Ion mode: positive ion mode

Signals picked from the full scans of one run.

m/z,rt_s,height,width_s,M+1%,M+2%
241.889,575,3.3e1,7,-,-
169.976,575,2.3e1,8,-,-
258.884,576,2.1e1,7,-,-
333.207,576,1.7e1,5,-,-
110.018,577,4.2e1,23,-,-
182.985,577,2.2e1,4,-,-
140.991,578,2.3e1,4,-,-
112.517,579,1.8e1,14,-,-
182.978,580,2.3e1,7,-,-
158.005,580,1.9e1,3,-,-
128.952,581,6.9e1,89,-,-
139.990,582,4.2e1,4,-,-
241.890,582,3.5e1,3,-,-
154.971,582,1.9e1,5,-,-
141.961,582,5.7e1,7,-,-
139.986,582,4.2e1,9,-,-
112.958,582,2.0e1,7,-,-
186.955,583,6.9e1,4,-,-
275.203,583,3.0e1,8,-,-
158.001,583,2.1e1,3,-,-
143.956,583,1.9e1,3,-,-
333.203,583,2.8e1,8,-,-
293.210,583,1.8e1,3,-,-
113.016,584,1.8e1,5,-,-
184.982,585,2.7e1,4,-,-
154.985,585,2.2e1,5,-,-
143.960,586,2.5e1,5,-,-
182.970,587,2.2e1,4,-,-
113.964,587,7.8e1,39,-,-
184.986,588,2.5e1,5,-,-
182.966,590,2.8e1,5,-,-
258.886,590,2.0e1,6,-,-
943.890,590,1.7e1,6,-,-
115.965,590,3.3e1,16,-,-
1179.378,591,2.2e1,9,-,-
141.958,591,6.1e1,17,-,-
943.691,591,1.8e1,13,-,-
143.964,592,2.7e1,3,-,-
139.990,592,3.6e1,3,-,-
333.210,592,2.1e1,4,-,-
183.080,593,7.9e1,7,-,-
169.980,593,2.3e1,11,-,-
953.306,593,1.9e1,6,-,-
111.984,595,2.4e1,5,-,-
184.986,596,2.7e1,4,-,-
1179.127,596,2.1e1,8,-,-
140.996,596,1.7e1,12,-,-
111.520,598,2.8e1,5,-,-
141.962,598,6.0e1,12,-,-
140.994,599,1.7e1,6,-,-
113.020,599,1.6e1,7,-,-
112.517,599,1.6e1,5,-,-
169.974,599,1.8e1,5,-,-
113.963,600,7.1e1,13,-,-
159.966,601,1.7e1,3,-,-
141.958,603,5.8e1,6,-,-
186.958,603,7.0e1,23,-,-
139.986,603,3.8e1,18,-,-
119.084,604,1.6e1,5,-,-
460.266,605,7.2e1,5,-,-
169.971,605,2.0e1,3,-,-
115.963,605,2.8e1,5,-,-
184.985,605,2.6e1,5,-,-
141.961,606,6.9e1,9,-,-
130.967,607,5.3e1,23,-,-
140.997,607,2.0e1,4,-,-
318.299,608,5.2e1,8,-,-
169.976,608,3.1e1,5,-,-
297.245,610,1.9e1,4,-,-
113.966,611,6.9e1,9,-,-
186.960,611,6.8e1,6,-,-
115.965,611,3.4e1,16,-,-
338.239,612,2.9e1,3,-,-
346.296,613,8.9e1,10,-,-
143.961,613,3.9e1,18,-,-
135.116,614,3.0e1,6,-,-
111.981,614,3.1e1,13,-,-
277.216,614,2.5e1,4,-,-
182.966,614,2.1e1,2,-,-
141.000,614,1.9e1,5,-,-
112.966,615,1.6e1,5,-,-
1032.522,616,5.1e1,9,-,-
111.519,616,2.7e1,8,-,-
1033.541,616,3.3e1,9,-,-
360.316,616,2.4e1,6,-,-
297.243,616,2.3e1,4,-,-
184.988,617,3.0e1,4,-,-
191.181,617,3.0e1,7,-,-
135.117,618,3.2e1,6,-,-
165.985,618,1.6e1,7,-,-
701.365,618,3.0e1,3,-,-
366.145,619,4.3e1,5,-,-
415.206,619,2.9e1,4,-,-
368.148,620,5.2e1,7,-,-
516.322,620,1.6e1,5,-,-
659.369,620,8.9e1,6,-,-
705.327,620,3.1e1,3,48,-
191.178,620,1.9e1,6,-,-
702.345,620,1.7e1,7,-,-
261.223,621,4.6e1,6,-,-
186.958,621,5.3e1,4,-,-
368.652,621,2.1e1,4,-,-
143.958,622,2.8e1,14,-,-
366.647,622,2.1e1,7,-,-
141.960,623,6.2e1,10,-,-
184.981,623,2.5e1,11,-,-
113.012,623,2.0e1,18,-,-
186.955,625,6.5e1,6,-,-
390.319,625,6.2e1,6,-,-
1032.536,625,4.1e1,11,-,-
171.993,625,1.8e1,5,-,-
128.952,625,6.5e1,20,-,-
110.018,625,4.3e1,57,-,-
111.982,626,2.9e1,12,-,-
115.967,626,2.8e1,6,-,-
241.887,626,3.5e1,7,-,-
181.127,627,4.4e1,3,-,-
139.987,627,4.1e1,20,-,-
113.014,628,1.7e1,4,-,-
165.988,628,1.6e1,4,-,-
143.956,629,3.2e1,5,-,-
186.961,629,5.7e1,7,-,-
181.120,629,5.1e1,7,-,-
617.246,629,2.3e1,5,-,-
258.895,629,2.0e1,4,-,-
184.985,630,3.4e1,9,-,-
115.964,631,3.1e1,2,-,-
140.995,632,2.3e1,6,-,-
112.956,632,1.8e1,5,-,-
540.311,632,2.1e1,7,-,-
795.183,635,2.4e1,4,-,-
480.313,635,2.2e1,6,-,-
446.250,635,1.8e1,7,-,-
243.214,636,5.4e1,5,-,-
779.295,636,3.0e1,7,-,-
741.279,636,2.5e1,5,-,-
415.213,636,2.4e1,7,-,-
368.145,636,8.7e1,6,-,-
673.295,636,6.6e1,7,-,-
1406.661,636,4.5e1,6,104,-
633.276,636,4.5e1,4,-,-
286.120,636,3.8e1,10,-,-
1371.789,636,3.1e1,5,-,-
568.226,636,3.1e1,8,-,-
366.147,637,7.0e1,9,55,-
243.209,637,5.6e1,8,-,-
1043.017,637,5.3e1,4,149,-
728.297,637,4.7e1,3,-,-
571.233,637,5.1e1,6,-,-
516.316,637,4.2e1,8,-,-
285.119,637,3.3e1,4,-,-
139.991,637,3.1e1,10,-,-
732.789,637,2.7e1,8,-,-
1048.536,637,2.6e1,4,-,-
1381.673,637,2.1e1,3,-,-
269.175,637,1.7e1,6,-,-
707.324,638,6.7e1,3,45,-
262.224,638,4.9e1,6,-,-
722.436,638,3.0e1,5,-,-
143.956,638,2.3e1,6,-,-
369.144,638,2.1e1,7,-,-
365.648,638,2.3e1,5,-,-
1152.635,639,6.4e1,7,60,-
593.247,639,3.5e1,7,-,-
111.980,639,2.0e1,7,-,-
468.314,639,4.1e1,8,-,-
595.282,639,3.4e1,3,-,-
145.954,639,1.9e1,5,-,-
833.224,639,1.8e1,4,-,-
113.014,640,2.1e1,8,-,-
479.292,640,1.9e1,4,-,-
432.226,641,2.0e1,5,-,-
458.267,641,3.6e1,7,-,-
186.961,642,5.3e1,5,-,-
112.961,642,1.9e1,7,-,-
450.226,643,1.7e1,4,-,-
521.329,643,4.4e1,4,-,-
493.277,644,3.3e1,7,-,-
618.231,644,2.3e1,3,-,-
521.495,644,1.9e1,2,-,-
128.950,644,4.6e1,2,-,-
617.237,645,6.5e1,6,-,-
412.206,645,4.1e1,5,-,-
452.241,645,5.7e1,7,-,-
412.214,645,4.1e1,5,-,-
286.617,645,3.8e1,5,-,-
545.274,645,3.5e1,4,38,-
1046.550,645,2.6e1,12,-,-
240.103,645,2.3e1,5,-,-
140.997,645,2.0e1,4,-,-
277.117,645,1.7e1,6,-,-
240.098,646,2.8e1,4,-,-
100.011,648,1.8e1,9,-,-
241.883,648,3.7e1,13,-,-
522.253,649,2.4e1,4,-,-
112.516,649,1.8e1,10,-,-
243.887,650,2.0e1,8,-,-
111.979,650,2.3e1,8,-,-
113.014,651,2.6e1,10,-,-
143.960,651,3.9e1,10,-,-
